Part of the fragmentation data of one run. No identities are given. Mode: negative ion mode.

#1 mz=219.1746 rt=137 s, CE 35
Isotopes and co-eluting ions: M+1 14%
Large [50-100%]: 219.1748
Small [0-10%]: 87.0073

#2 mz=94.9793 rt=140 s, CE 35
Large [50-100%]: 94.9792 76.9686

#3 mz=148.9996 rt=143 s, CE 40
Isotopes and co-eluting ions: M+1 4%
Large [50-100%]: 148.9997 78.9576

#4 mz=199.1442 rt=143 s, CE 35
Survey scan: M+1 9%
Large [50-100%]: 181.1335
Medium [10-50%]: 128.9955
Small [0-10%]: 68.9943 58.9925

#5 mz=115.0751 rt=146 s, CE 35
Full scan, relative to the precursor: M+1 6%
Large [50-100%]: 115.0751
Medium [10-50%]: 71.0124
Small [0-10%]: 71.0488 68.9944

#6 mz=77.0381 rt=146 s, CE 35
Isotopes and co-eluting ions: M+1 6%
Large [50-100%]: 68.7250 63.1211 59.9838 55.5590 54.3100 51.5925
Medium [10-50%]: 50.5328

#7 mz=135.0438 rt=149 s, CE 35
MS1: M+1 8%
Large [50-100%]: 135.0437
Medium [10-50%]: 91.0539
Small [0-10%]: 109.8776 108.0199 107.0489

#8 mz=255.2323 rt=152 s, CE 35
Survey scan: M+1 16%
Large [50-100%]: 255.2322
Small [0-10%]: 255.1210

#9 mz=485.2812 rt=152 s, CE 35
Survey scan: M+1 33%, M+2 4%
Large [50-100%]: 485.2816
Small [0-10%]: 469.2497 53.9215 53.9186

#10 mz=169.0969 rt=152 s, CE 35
Large [50-100%]: 169.0971
Medium [10-50%]: 125.0957 125.0340 81.0330
Small [0-10%]: 140.0709 135.1328 126.0186 125.0594 125.0232 71.0123 70.0656 65.9969

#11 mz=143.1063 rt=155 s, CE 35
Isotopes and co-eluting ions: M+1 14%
Large [50-100%]: 143.1064
Small [0-10%]: 135.0442 125.0596 103.9226 99.0801 99.0436 97.0646 86.9341 85.0282 81.9236 80.0719 78.9986 73.0281 59.0124 56.9229

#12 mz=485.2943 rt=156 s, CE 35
Large [50-100%]: 53.9215
Medium [10-50%]: 53.9185

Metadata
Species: Mus musculus
MS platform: Thermo Q Exactive Orbitrap
Preparation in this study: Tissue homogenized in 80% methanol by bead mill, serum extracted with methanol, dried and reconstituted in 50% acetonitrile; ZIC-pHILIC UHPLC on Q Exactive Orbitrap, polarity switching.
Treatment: 13C-glucose infusion of dam for 3 hours
Time: embryonic day 12
Genotype: Akita diabetic dam
Material: fetal heart
Health: diabetic pregnancy (hyperglycemic)
Study: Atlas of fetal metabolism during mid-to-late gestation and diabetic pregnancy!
